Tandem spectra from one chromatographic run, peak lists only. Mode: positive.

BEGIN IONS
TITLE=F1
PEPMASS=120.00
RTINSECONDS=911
55.054 23
58.029 17
58.065 100
59.049 71
59.061 19
59.073 73
60.045 57
62.929 16
65.039 17
67.054 15
69.070 16
79.059 15
81.077 10
91.059 34
95.065 13
98.987 75
100.079 34
118.086 56
END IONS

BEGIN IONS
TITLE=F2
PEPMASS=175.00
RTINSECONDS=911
51.023 31
53.039 22
55.055 28
59.061 28
62.929 97
64.927 43
65.039 40
81.077 25
83.093 29
91.059 33
95.053 25
95.090 22
105.035 56
118.086 64
135.044 27
136.021 63
138.993 100
140.991 46
END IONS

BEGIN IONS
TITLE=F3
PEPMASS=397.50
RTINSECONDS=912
55.055 7
59.061 97
65.039 6
67.054 5
69.070 9
79.059 11
84.087 7
91.059 20
96.085 8
98.987 100
105.071 21
114.091 15
119.049 36
128.953 16
174.992 7
322.249 6
340.259 6
362.113 11
END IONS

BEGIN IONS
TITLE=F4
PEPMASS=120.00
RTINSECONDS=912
53.039 12
55.054 22
58.029 21
58.065 100
59.049 68
59.061 20
59.073 75
60.045 62
62.929 19
65.039 20
67.054 16
69.070 17
79.059 18
91.059 45
95.065 15
98.987 84
100.079 43
118.086 59
END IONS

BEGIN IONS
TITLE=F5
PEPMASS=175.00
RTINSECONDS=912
51.023 38
55.054 39
59.061 28
62.929 88
64.927 43
65.039 53
72.044 27
81.077 33
83.093 36
91.059 41
95.053 31
95.090 29
105.035 71
118.086 64
135.044 31
136.021 88
138.993 100
140.991 45
END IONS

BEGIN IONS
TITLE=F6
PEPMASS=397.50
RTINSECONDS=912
55.055 7
59.061 94
65.039 8
69.070 8
79.059 10
81.077 6
91.059 18
96.085 8
98.987 100
105.071 22
114.091 14
119.049 29
128.953 12
174.992 7
219.091 6
347.102 11
362.113 33
363.118 9
END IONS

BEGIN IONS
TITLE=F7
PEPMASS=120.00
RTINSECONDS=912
55.055 30
58.029 23
58.065 100
59.049 96
59.061 18
59.073 71
60.045 76
62.929 24
65.039 27
67.054 22
69.070 20
79.059 21
91.059 58
95.053 14
95.065 16
98.987 99
100.079 52
118.086 51
END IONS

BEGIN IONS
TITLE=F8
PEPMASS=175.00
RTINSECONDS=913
51.023 36
55.054 37
62.929 58
64.927 29
65.039 50
81.077 33
83.093 36
91.059 43
93.074 28
95.053 38
95.090 29
105.035 79
105.071 29
118.086 48
135.044 30
136.021 97
138.993 100
140.991 45
END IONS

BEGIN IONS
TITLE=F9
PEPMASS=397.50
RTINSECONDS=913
59.061 81
65.039 12
69.070 9
79.059 10
91.059 19
96.085 8
98.987 100
105.071 21
110.060 9
114.091 14
119.049 29
128.953 11
219.091 12
234.102 7
347.102 22
361.105 10
362.113 59
363.118 18
END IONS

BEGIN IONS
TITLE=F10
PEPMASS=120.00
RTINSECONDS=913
55.055 35
58.029 28
58.065 83
59.049 99
59.061 16
59.073 59
60.045 82
62.929 26
65.039 26
67.054 21
69.070 22
79.059 23
91.059 64
95.053 14
95.065 16
98.987 100
100.079 58
118.086 50
END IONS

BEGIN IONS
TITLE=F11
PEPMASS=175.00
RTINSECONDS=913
51.023 34
55.054 32
62.929 100
64.927 49
65.039 44
67.054 25
81.077 28
83.093 29
91.059 39
95.053 39
95.090 23
105.035 66
118.086 38
119.085 23
123.044 34
136.021 81
138.993 75
140.991 36
END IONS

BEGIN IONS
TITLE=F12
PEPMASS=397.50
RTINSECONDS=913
55.054 9
59.061 92
65.039 18
69.070 9
79.059 11
91.059 20
98.987 100
105.071 20
110.060 14
114.091 14
119.049 28
219.091 17
234.102 10
347.102 29
348.107 9
361.105 14
362.113 82
363.117 25
END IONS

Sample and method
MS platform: Q Exactive HF-X
Preparation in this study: PM2.5 filters extracted with water for WSOC; UHPLC Q Exactive HF-X Orbitrap, positive ESI, data-independent acquisition (DIA).
Run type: standard
Material: retention time index standard mix
Extract: water (water-soluble organic compounds)
Project: MCOH LC-Orbitrap HRMS ESI+ WSOC Dataset
